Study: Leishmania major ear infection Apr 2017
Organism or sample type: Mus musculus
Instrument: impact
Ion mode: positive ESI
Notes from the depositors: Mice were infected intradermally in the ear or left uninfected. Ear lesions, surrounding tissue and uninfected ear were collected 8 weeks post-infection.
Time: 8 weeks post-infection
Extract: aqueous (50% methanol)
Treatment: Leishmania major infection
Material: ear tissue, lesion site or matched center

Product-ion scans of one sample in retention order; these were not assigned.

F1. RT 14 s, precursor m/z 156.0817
- 81.0522 (102)
- 82.0454 (37)
- 82.0603 (158)
- 83.0670 (374)
- 93.0506 (260)
- 94.0582 (103)
- 94.8754 (27)
- 95.0654 (118)
- 110.0780 (999)
- 111.0802 (89)
- 134.0248 (26)
- 139.0569 (32)
- 156.0846 (85)

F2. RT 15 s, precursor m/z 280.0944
- 86.0785 (26)
- 86.1029 (383)
- 104.1133 (385)
- 105.1157 (36)
- 112.8973 (21)
- 146.9863 (30)
- 162.1173 (69)
- 164.9374 (29)
- 184.0153 (31)
- 212.8477 (28)
- 214.0102 (21)
- 221.0221 (999)
- 222.0206 (47)
- 223.0263 (60)
- 280.0957 (422)

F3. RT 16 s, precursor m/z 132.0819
- 85.0904 (35)
- 86.0692 (24)
- 87.0624 (139)
- 87.0843 (52)
- 90.0615 (999)
- 91.0664 (42)
- 102.0967 (31)
- 114.0707 (75)
- 115.0557 (34)
- 116.0768 (42)
- 132.0814 (971)

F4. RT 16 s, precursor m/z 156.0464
- 82.0570 (62)
- 83.0484 (82)
- 83.0661 (367)
- 84.9724 (74)
- 93.0511 (243)
- 95.0490 (50)
- 95.0658 (70)
- 97.0320 (60)
- 110.0513 (53)
- 110.0777 (999)
- 111.0750 (67)
- 112.0641 (62)
- 151.0175 (62)
- 156.0471 (447)

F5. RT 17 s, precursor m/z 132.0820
- 87.0622 (180)
- 87.0853 (70)
- 90.0618 (999)
- 91.0645 (33)
- 102.0988 (113)
- 114.0731 (64)
- 115.0593 (30)
- 116.0760 (32)
- 132.0825 (914)

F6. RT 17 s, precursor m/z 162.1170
- 83.0590 (10)
- 84.0481 (20)
- 84.0617 (15)
- 84.0866 (54)
- 85.0351 (303)
- 85.0710 (11)
- 101.0648 (10)
- 102.0730 (18)
- 102.0975 (288)
- 103.0460 (337)
- 103.1001 (10)
- 105.0544 (10)
- 119.0345 (13)
- 121.0348 (11)
- 133.0376 (16)
- 138.9725 (12)
- 152.0812 (12)
- 157.9830 (12)
- 158.0991 (12)
- 162.1173 (999)

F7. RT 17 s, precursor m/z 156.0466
- 81.0513 (95)
- 82.0604 (221)
- 83.0671 (421)
- 93.0504 (342)
- 95.0686 (178)
- 110.0781 (999)
- 112.0424 (50)
- 131.0669 (50)
- 138.0518 (62)
- 156.0481 (469)

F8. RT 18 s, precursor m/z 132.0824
- 86.0785 (47)
- 86.1033 (298)
- 87.0245 (16)
- 87.0626 (137)
- 87.0870 (100)
- 90.0626 (772)
- 102.0944 (49)
- 105.0141 (20)
- 107.0522 (25)
- 114.0709 (89)
- 115.0566 (32)
- 116.0758 (24)
- 132.0824 (999)

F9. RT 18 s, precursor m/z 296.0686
- 84.0523 (54)
- 84.0855 (54)
- 86.1035 (556)
- 87.1035 (28)
- 95.0697 (39)
- 98.0666 (37)
- 103.1012 (39)
- 104.1141 (999)
- 105.1096 (27)
- 120.0756 (50)
- 121.0421 (42)
- 122.0905 (28)
- 123.0540 (26)
- 130.0905 (31)
- 156.1217 (32)
- 159.0339 (38)
- 165.9895 (60)
- 169.0956 (36)
- 178.9561 (43)
- 180.9082 (60)
- 182.9911 (28)
- 184.0199 (118)
- 185.0151 (49)
- 189.0059 (32)
- 196.1260 (25)
- 197.0845 (37)
- 198.9156 (28)
- 203.0245 (26)
- 218.0096 (27)
- 223.9798 (27)
- 226.1128 (25)
- 236.9626 (43)
- 236.9964 (279)
- 249.0297 (37)
- 252.0717 (28)
- 296.0688 (632)

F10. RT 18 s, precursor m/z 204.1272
- 84.0874 (216)
- 85.0355 (999)
- 86.0381 (80)
- 86.1053 (23)
- 88.0938 (42)
- 103.0452 (24)
- 112.1167 (57)
- 113.1175 (27)
- 126.1095 (21)
- 129.1453 (44)
- 144.1081 (86)
- 145.0578 (21)
- 156.9744 (24)
- 204.1284 (223)

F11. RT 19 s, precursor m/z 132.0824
- 84.0896 (21)
- 86.1035 (856)
- 87.0638 (116)
- 87.0859 (54)
- 87.1081 (41)
- 88.0482 (29)
- 90.0622 (999)
- 91.0643 (25)
- 114.0723 (33)
- 115.0580 (30)
- 116.0783 (28)
- 132.0824 (705)

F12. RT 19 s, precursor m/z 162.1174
- 84.0513 (158)
- 84.0904 (25)
- 84.9626 (11)
- 85.0354 (353)
- 85.0567 (15)
- 85.0923 (16)
- 86.0389 (13)
- 100.0860 (8)
- 101.0655 (10)
- 102.0636 (8)
- 102.0981 (198)
- 103.0450 (312)
- 103.0987 (23)
- 104.0483 (34)
- 106.0564 (8)
- 116.0272 (9)
- 116.0771 (16)
- 117.0794 (11)
- 120.9614 (7)
- 123.0188 (10)
- 126.0191 (8)
- 130.0571 (17)
- 133.0178 (8)
- 133.0417 (8)
- 149.0319 (18)
- 151.0102 (9)
- 162.1177 (999)

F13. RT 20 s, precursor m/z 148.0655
- 84.0516 (999)
- 84.0875 (508)
- 85.0370 (29)
- 85.0907 (32)
- 102.0611 (100)
- 130.0548 (72)
- 130.0921 (40)
- 133.0366 (37)

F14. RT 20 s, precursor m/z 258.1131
- 86.1035 (878)
- 87.1069 (49)
- 88.0461 (29)
- 98.9911 (537)
- 104.1129 (534)
- 105.1186 (44)
- 116.0392 (29)
- 116.0760 (38)
- 125.0051 (999)
- 132.1059 (134)
- 137.0522 (28)
- 143.0148 (22)
- 166.0692 (35)
- 184.0780 (453)
- 185.0822 (53)
- 258.1145 (170)

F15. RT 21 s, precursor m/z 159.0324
- 74.9600 (250)
- 83.0575 (455)
- 84.9089 (303)
- 85.0354 (178)
- 87.0002 (419)
- 88.0442 (187)
- 101.0678 (999)
- 103.0248 (187)
- 103.0463 (419)
- 112.0800 (223)
- 113.0803 (214)
- 118.0439 (259)
- 118.0713 (214)
- 123.0057 (205)
- 123.0203 (161)
- 131.0246 (303)
- 132.0847 (428)
- 133.0652 (392)
- 134.9816 (348)
- 142.0698 (187)
- 159.0310 (366)

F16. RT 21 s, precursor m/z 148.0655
- 84.0512 (999)
- 84.0877 (526)
- 85.0354 (48)
- 85.0539 (22)
- 85.0902 (24)
- 87.0333 (21)
- 102.0617 (110)
- 130.0557 (56)
- 130.0912 (55)
- 133.0348 (30)
- 148.0664 (33)

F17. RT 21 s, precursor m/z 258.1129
- 84.0867 (25)
- 86.1032 (999)
- 87.1070 (72)
- 98.9907 (366)
- 104.1135 (362)
- 105.1174 (36)
- 116.0766 (25)
- 117.0012 (39)
- 123.0597 (40)
- 125.0053 (722)
- 126.0116 (34)
- 132.1063 (61)
- 137.0504 (23)
- 143.0154 (42)
- 184.0763 (311)
- 258.1138 (138)

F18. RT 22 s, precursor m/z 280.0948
- 82.0734 (97)
- 84.0516 (849)
- 84.0867 (232)
- 85.0338 (112)
- 85.0544 (215)
- 86.0568 (94)
- 86.1030 (999)
- 90.0590 (79)
- 96.0743 (118)
- 102.0599 (267)
- 104.1132 (405)
- 105.1206 (94)
- 108.0175 (88)
- 110.0408 (85)
- 110.0815 (97)
- 119.0271 (118)
- 121.9633 (94)
- 122.0632 (123)
- 123.0632 (144)
- 124.0281 (106)
- 132.0187 (91)
- 132.1120 (126)
- 133.0354 (167)
- 134.0674 (94)
- 137.0523 (176)
- 148.0102 (209)
- 150.0621 (282)
- 154.0903 (97)
- 162.1138 (123)
- 169.0413 (82)
- 176.0248 (97)
- 180.9675 (79)
- 198.1054 (88)
- 207.0039 (103)
- 221.0255 (829)
- 225.1272 (82)

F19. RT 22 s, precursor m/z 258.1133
- 80.0584 (34)
- 84.0870 (25)
- 86.1034 (999)
- 87.1062 (44)
- 88.0447 (25)
- 98.9896 (231)
- 104.1132 (373)
- 105.1150 (26)
- 112.0577 (26)
- 123.0610 (115)
- 125.0053 (886)
- 126.0093 (43)
- 132.1076 (140)
- 137.0482 (79)
- 138.0539 (28)
- 143.0126 (22)
- 147.1207 (21)
- 166.0648 (53)
- 174.9879 (28)
- 184.0773 (366)
- 213.8526 (28)
- 258.1114 (162)

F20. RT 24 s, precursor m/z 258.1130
- 80.0583 (26)
- 86.1032 (999)
- 87.1062 (74)
- 98.9897 (337)
- 104.1131 (328)
- 105.1176 (35)
- 110.0416 (38)
- 123.0605 (222)
- 125.0053 (810)
- 126.0296 (29)
- 132.1077 (114)
- 137.0514 (118)
- 143.0157 (27)
- 156.9825 (22)
- 166.0634 (26)
- 184.0768 (287)
- 198.9735 (23)
- 211.0310 (21)
- 258.1130 (37)

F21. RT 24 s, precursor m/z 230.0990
- 82.0535 (22)
- 84.0513 (35)
- 86.0855 (24)
- 86.1019 (84)
- 94.0583 (55)
- 96.0871 (39)
- 100.0267 (105)
- 101.0315 (32)
- 102.1370 (33)
- 106.0567 (43)
- 112.0764 (29)
- 116.0127 (22)
- 118.0884 (74)
- 118.9256 (22)
- 118.9433 (28)
- 124.1172 (34)
- 127.0377 (999)
- 127.9492 (23)
- 128.0374 (71)
- 129.0344 (28)
- 132.1071 (99)
- 133.1031 (23)
- 140.9958 (27)
- 142.0912 (134)
- 143.0305 (43)
- 154.0501 (29)
- 156.9785 (33)
- 171.9994 (34)
- 174.9868 (65)
- 176.0290 (31)
- 176.9757 (44)
- 186.1114 (122)
- 186.9654 (25)
- 188.9291 (22)
- 194.0493 (29)
- 230.0982 (30)

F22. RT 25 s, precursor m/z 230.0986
- 81.0794 (48)
- 83.0673 (60)
- 84.0877 (50)
- 86.0116 (159)
- 86.1027 (141)
- 87.0153 (34)
- 87.1158 (43)
- 93.0541 (30)
- 94.0602 (37)
- 95.0684 (115)
- 96.0851 (34)
- 98.0111 (34)
- 100.0279 (276)
- 101.0325 (65)
- 106.0521 (38)
- 111.0711 (40)
- 114.0297 (37)
- 114.0571 (60)
- 118.0930 (115)
- 118.9844 (50)
- 126.0239 (43)
- 127.0379 (999)
- 127.0804 (40)
- 128.0368 (111)
- 132.1049 (35)
- 133.0646 (33)
- 142.0915 (156)
- 143.0274 (105)
- 172.0484 (33)
- 174.9793 (40)
- 181.9777 (30)
- 186.1096 (219)
- 187.1106 (31)
- 206.9491 (34)
- 210.9892 (33)
- 230.0965 (161)

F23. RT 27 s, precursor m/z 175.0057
- 74.9815 (120)
- 84.0521 (384)
- 84.0891 (120)
- 84.9654 (620)
- 85.0906 (157)
- 86.9944 (153)
- 88.0449 (120)
- 88.9698 (125)
- 98.9778 (102)
- 98.9932 (106)
- 100.9982 (120)
- 102.0395 (139)
- 106.9981 (106)
- 111.0106 (130)
- 112.0257 (412)
- 112.9968 (134)
- 113.0298 (106)
- 113.0753 (139)
- 118.0576 (125)
- 119.0441 (120)
- 124.9521 (125)
- 126.0285 (111)
- 130.0406 (435)
- 130.1017 (120)
- 131.0409 (130)
- 131.9874 (148)
- 132.0502 (148)
- 133.9796 (116)
- 142.0700 (139)
- 143.0366 (134)
- 158.0956 (106)
- 159.0803 (139)
- 160.0805 (999)
- 164.0220 (106)
- 165.0157 (162)
- 175.0048 (264)

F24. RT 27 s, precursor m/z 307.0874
- 76.0305 (260)
- 76.0452 (49)
- 80.0589 (62)
- 83.0696 (48)
- 84.0519 (999)
- 84.0872 (55)
- 85.0479 (230)
- 86.1041 (223)
- 86.9961 (76)
- 91.0589 (75)
- 95.0560 (147)
- 96.0539 (96)
- 99.0634 (47)
- 102.9741 (51)
- 116.0226 (88)
- 119.0523 (60)
- 123.0513 (86)
- 130.0565 (125)
- 131.0511 (81)
- 132.0002 (51)
- 136.0808 (403)
- 142.0394 (107)
- 144.0142 (51)
- 156.0950 (46)
- 160.0808 (56)
- 162.0264 (62)
- 165.0577 (59)
- 177.0382 (87)
- 179.0531 (81)
- 182.0851 (81)
- 185.0421 (134)
- 211.0792 (80)
- 231.0480 (172)
- 235.0253 (108)
- 237.0287 (47)
- 257.0811 (58)

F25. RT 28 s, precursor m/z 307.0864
- 76.0291 (214)
- 76.0447 (39)
- 80.0575 (85)
- 84.0516 (999)
- 85.0463 (164)
- 86.1030 (178)
- 91.0593 (113)
- 107.0567 (52)
- 109.0812 (52)
- 116.0219 (77)
- 119.0553 (75)
- 123.0513 (104)
- 130.0549 (200)
- 131.0495 (82)
- 131.9997 (63)
- 132.1060 (41)
- 136.0815 (175)
- 139.0362 (34)
- 140.0243 (57)
- 142.0386 (108)
- 153.0722 (41)
- 155.0845 (39)
- 156.0704 (53)
- 162.0224 (46)
- 165.0629 (39)
- 170.0313 (38)
- 172.9572 (37)
- 173.0494 (42)
- 177.0364 (89)
- 179.0539 (77)
- 185.0429 (134)
- 188.0372 (35)
- 199.0758 (33)
- 199.9921 (33)
- 231.0488 (98)
- 243.0438 (47)

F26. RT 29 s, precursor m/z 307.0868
- 76.0288 (201)
- 76.0478 (75)
- 80.0558 (80)
- 84.0513 (999)
- 85.0472 (268)
- 86.1023 (173)
- 91.0635 (58)
- 102.0601 (50)
- 107.0654 (32)
- 109.0807 (56)
- 110.0665 (58)
- 113.0376 (44)
- 116.0237 (55)
- 119.0531 (40)
- 123.0498 (50)
- 124.0529 (38)
- 130.0555 (205)
- 131.0517 (115)
- 132.0007 (45)
- 132.1085 (89)
- 136.0817 (145)
- 142.0365 (61)
- 142.0552 (67)
- 154.9439 (42)
- 155.0857 (39)
- 159.0327 (51)
- 162.0283 (82)
- 165.0595 (32)
- 177.0386 (102)
- 179.0541 (54)
- 185.0405 (153)
- 187.0613 (45)
- 231.0464 (121)
- 235.0241 (57)
- 243.0498 (47)
- 245.0582 (38)

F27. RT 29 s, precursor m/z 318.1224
- 84.0506 (41)
- 84.0891 (40)
- 86.1036 (111)
- 87.1071 (28)
- 91.0600 (165)
- 92.0678 (27)
- 94.0448 (40)
- 95.0546 (167)
- 104.0616 (23)
- 110.0417 (44)
- 115.0985 (26)
- 119.0425 (133)
- 123.0504 (333)
- 130.0542 (26)
- 132.1109 (41)
- 136.0809 (433)
- 136.9358 (24)
- 137.0183 (31)
- 137.0508 (999)
- 138.0531 (102)
- 147.0522 (37)
- 154.9451 (27)
- 165.0602 (116)
- 165.1875 (21)
- 172.9616 (59)
- 182.0833 (44)
- 190.9667 (46)
- 208.9792 (28)
- 211.9441 (21)
- 243.0178 (21)

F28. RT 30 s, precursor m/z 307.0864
- 76.0288 (324)
- 76.0466 (88)
- 80.0550 (54)
- 84.0517 (999)
- 85.0462 (149)
- 86.1007 (52)
- 100.0274 (34)
- 102.0590 (50)
- 107.0571 (33)
- 109.0577 (34)
- 109.0798 (33)
- 112.0261 (49)
- 116.0209 (59)
- 123.0506 (73)
- 130.0553 (213)
- 131.0515 (74)
- 132.0009 (75)
- 136.0805 (74)
- 139.0347 (34)
- 140.0202 (44)
- 142.0394 (78)
- 144.0188 (33)
- 153.0690 (57)
- 160.0071 (32)
- 160.0780 (63)
- 162.0274 (73)
- 165.0583 (48)
- 170.0338 (40)
- 177.0362 (117)
- 179.0532 (55)
- 182.0871 (35)
- 185.0422 (183)
- 199.0743 (34)
- 231.0474 (154)
- 243.0516 (44)
- 245.0616 (31)

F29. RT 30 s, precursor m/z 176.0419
- 74.9401 (82)
- 84.0525 (406)
- 84.0843 (82)
- 84.9672 (664)
- 85.0376 (82)
- 86.0146 (189)
- 86.9954 (318)
- 88.0290 (66)
- 92.0197 (71)
- 97.0076 (99)
- 100.9953 (272)
- 102.9797 (88)
- 103.0270 (96)
- 105.0143 (99)
- 112.0236 (135)
- 113.0127 (118)
- 115.0588 (236)
- 116.0763 (263)
- 117.0607 (214)
- 119.0069 (71)
- 130.0280 (71)
- 130.0695 (137)
- 131.0261 (143)
- 132.0852 (115)
- 133.0741 (74)
- 136.9324 (82)
- 142.0726 (126)
- 143.0691 (88)
- 144.0460 (74)
- 146.9953 (107)
- 149.0330 (74)
- 154.9445 (69)
- 159.0720 (195)
- 160.0784 (999)
- 164.0271 (71)
- 176.0414 (198)

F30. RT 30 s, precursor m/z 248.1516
- 84.0517 (132)
- 84.0715 (65)
- 84.0884 (113)
- 85.0352 (999)
- 86.0125 (81)
- 86.1039 (380)
- 88.0260 (73)
- 90.0601 (73)
- 95.0678 (390)
- 98.0783 (70)
- 112.0894 (118)
- 113.9690 (81)
- 116.0297 (78)
- 116.0775 (436)
- 118.0929 (404)
- 120.9898 (78)
- 121.0093 (81)
- 126.0291 (105)
- 132.0170 (75)
- 132.1057 (118)
- 136.0724 (113)
- 137.0485 (127)
- 146.0701 (97)
- 147.0809 (78)
- 149.0377 (70)
- 153.0348 (70)
- 154.0270 (121)
- 154.9456 (156)
- 157.0354 (67)
- 166.9521 (67)
- 168.1019 (67)
- 182.9930 (67)
- 186.1188 (94)
- 195.0533 (118)
- 201.1301 (100)
- 205.0007 (75)

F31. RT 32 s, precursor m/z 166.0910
- 79.0630 (61)
- 84.9651 (113)
- 91.0625 (71)
- 93.0759 (39)
- 95.0553 (137)
- 102.0538 (24)
- 102.9782 (34)
- 103.0600 (429)
- 104.0639 (27)
- 105.0508 (72)
- 105.0757 (29)
- 106.0517 (25)
- 119.0555 (34)
- 120.0865 (999)
- 120.9855 (26)
- 121.0897 (92)
- 123.0481 (91)

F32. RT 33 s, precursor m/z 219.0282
- 84.0528 (87)
- 84.9684 (177)
- 85.0349 (999)
- 86.1034 (238)
- 86.9654 (108)
- 86.9853 (83)
- 88.0849 (97)
- 97.0168 (105)
- 100.9519 (94)
- 103.9899 (76)
- 115.0573 (87)
- 116.0823 (105)
- 118.0389 (87)
- 118.9273 (76)
- 119.0095 (83)
- 126.0574 (123)
- 128.0791 (79)
- 130.0740 (119)
- 132.0850 (112)
- 133.0134 (115)
- 135.0092 (87)
- 136.0234 (90)
- 146.9313 (87)
- 150.1343 (87)
- 154.9267 (79)
- 154.9459 (220)
- 159.0665 (119)
- 162.0378 (79)
- 165.0097 (112)
- 170.9355 (97)
- 172.9512 (112)
- 188.9782 (90)
- 190.9610 (184)
- 199.9956 (159)
- 210.9040 (112)
- 211.0512 (97)

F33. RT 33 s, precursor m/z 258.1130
- 84.0500 (35)
- 84.0848 (24)
- 84.9655 (28)
- 86.1037 (999)
- 98.9899 (179)
- 104.1129 (195)
- 112.0553 (26)
- 116.9981 (37)
- 123.0599 (21)
- 125.0048 (303)
- 130.0565 (20)
- 132.1075 (219)
- 140.0068 (22)
- 143.0163 (33)
- 153.0004 (22)
- 165.0082 (22)
- 184.0773 (124)
- 185.0816 (23)
- 211.0158 (25)
- 228.1545 (26)
- 236.9562 (23)
- 258.1125 (83)

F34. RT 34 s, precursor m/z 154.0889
- 79.0053 (54)
- 81.0158 (79)
- 81.0531 (32)
- 82.0462 (175)
- 83.0295 (54)
- 84.0508 (31)
- 92.0570 (24)
- 93.0007 (29)
- 93.0159 (67)
- 95.0641 (36)
- 97.0116 (23)
- 104.0010 (45)
- 107.0265 (25)
- 107.0629 (26)
- 108.0287 (67)
- 108.0548 (92)
- 109.0523 (23)
- 109.0832 (21)
- 110.0399 (999)
- 110.0772 (77)
- 111.0478 (25)
- 112.0497 (43)
- 113.9990 (37)
- 125.0144 (30)
- 126.0673 (74)
- 128.0508 (42)
- 134.9474 (49)
- 136.0201 (165)
- 136.0426 (57)
- 136.9379 (25)
- 137.0505 (93)
- 138.0537 (25)

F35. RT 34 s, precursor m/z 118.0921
- 76.9361 (27)
- 78.9916 (57)
- 80.0614 (32)
- 91.0609 (312)
- 93.0754 (93)
- 94.9976 (37)
- 95.0543 (27)
- 95.0867 (43)
- 97.0048 (63)
- 101.0314 (15)
- 102.0964 (31)
- 102.1247 (19)
- 103.0591 (616)
- 105.0528 (88)
- 118.0917 (999)

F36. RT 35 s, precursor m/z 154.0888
- 75.0183 (35)
- 78.0453 (59)
- 79.0065 (34)
- 80.0583 (38)
- 81.0134 (75)
- 82.0467 (180)
- 83.0287 (41)
- 84.0160 (44)
- 85.0178 (61)
- 85.9928 (49)
- 86.0277 (49)
- 90.9539 (52)
- 92.0566 (113)
- 94.9981 (37)
- 95.0185 (76)
- 98.9794 (43)
- 101.0233 (32)
- 104.0013 (49)
- 106.0307 (50)
- 108.0469 (76)
- 110.0407 (999)
- 110.0653 (72)
- 111.0436 (32)
- 122.0419 (34)
- 125.0085 (55)
- 126.0545 (43)
- 128.0510 (90)
- 129.0274 (32)
- 130.0510 (46)
- 134.9450 (40)
- 135.8719 (35)
- 136.0171 (174)
- 136.0479 (44)
- 136.9363 (41)
- 147.0035 (64)
- 149.0411 (35)

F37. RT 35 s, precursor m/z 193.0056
- 76.0130 (44)
- 82.0328 (50)
- 84.9696 (131)
- 86.1042 (999)
- 87.1048 (59)
- 88.0284 (59)
- 91.0593 (48)
- 96.0117 (48)
- 98.9912 (44)
- 100.0283 (81)
- 100.9993 (72)
- 102.9750 (72)
- 110.0404 (50)
- 118.9819 (46)
- 119.0127 (48)
- 120.9875 (42)
- 125.0044 (37)
- 129.0230 (57)
- 132.1078 (111)
- 134.9828 (77)
- 136.0641 (39)
- 137.0794 (48)
- 138.9938 (44)
- 139.9921 (48)
- 148.0432 (39)
- 154.9484 (88)
- 156.9835 (57)
- 169.0427 (42)
- 170.0705 (50)
- 170.9574 (44)
- 172.9608 (42)
- 174.9763 (48)
- 175.0005 (63)
- 177.0121 (83)
- 180.9141 (53)
- 190.9662 (85)

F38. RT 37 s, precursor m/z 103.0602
- 77.0430 (140)
- 78.0484 (201)
- 84.9657 (97)
- 95.0571 (944)
- 103.0607 (999)

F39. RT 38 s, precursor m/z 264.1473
- 79.0607 (148)
- 84.0535 (160)
- 84.0885 (145)
- 84.9675 (228)
- 85.0363 (746)
- 86.1041 (917)
- 87.0377 (723)
- 87.1049 (168)
- 88.0479 (163)
- 96.0511 (160)
- 97.0349 (125)
- 98.1018 (230)
- 100.9966 (118)
- 120.0680 (130)
- 120.0860 (999)
- 121.0865 (110)
- 126.0660 (108)
- 128.1091 (108)
- 132.1069 (193)
- 136.9341 (138)
- 137.0182 (113)
- 137.0523 (208)
- 144.0709 (188)
- 154.9467 (280)
- 172.9545 (163)
- 182.1267 (313)
- 190.9673 (356)
- 194.0963 (95)
- 200.1296 (446)
- 201.1352 (188)
- 208.9682 (90)
- 218.1368 (145)
- 228.1231 (178)
- 229.1269 (103)
- 234.9536 (285)
- 246.1344 (203)

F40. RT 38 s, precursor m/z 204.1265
- 74.9397 (126)
- 80.0092 (88)
- 84.0893 (198)
- 85.0352 (999)
- 86.0176 (120)
- 86.0378 (107)
- 86.0997 (88)
- 88.1002 (104)
- 88.9651 (101)
- 103.0607 (123)
- 107.0107 (84)
- 111.0838 (81)
- 120.9863 (133)
- 129.0319 (84)
- 130.1228 (107)
- 131.0774 (81)
- 132.9813 (104)
- 133.0255 (123)
- 135.0300 (94)
- 144.1123 (94)
- 145.0580 (97)
- 146.0753 (110)
- 156.9802 (97)
- 158.0681 (101)
- 165.9272 (120)
- 168.9840 (91)
- 170.0204 (81)
- 174.9611 (104)
- 174.9872 (431)
- 175.9877 (88)
- 176.0534 (94)
- 176.9707 (81)
- 184.9711 (214)
- 186.0334 (84)
- 193.0060 (97)
- 204.1286 (467)
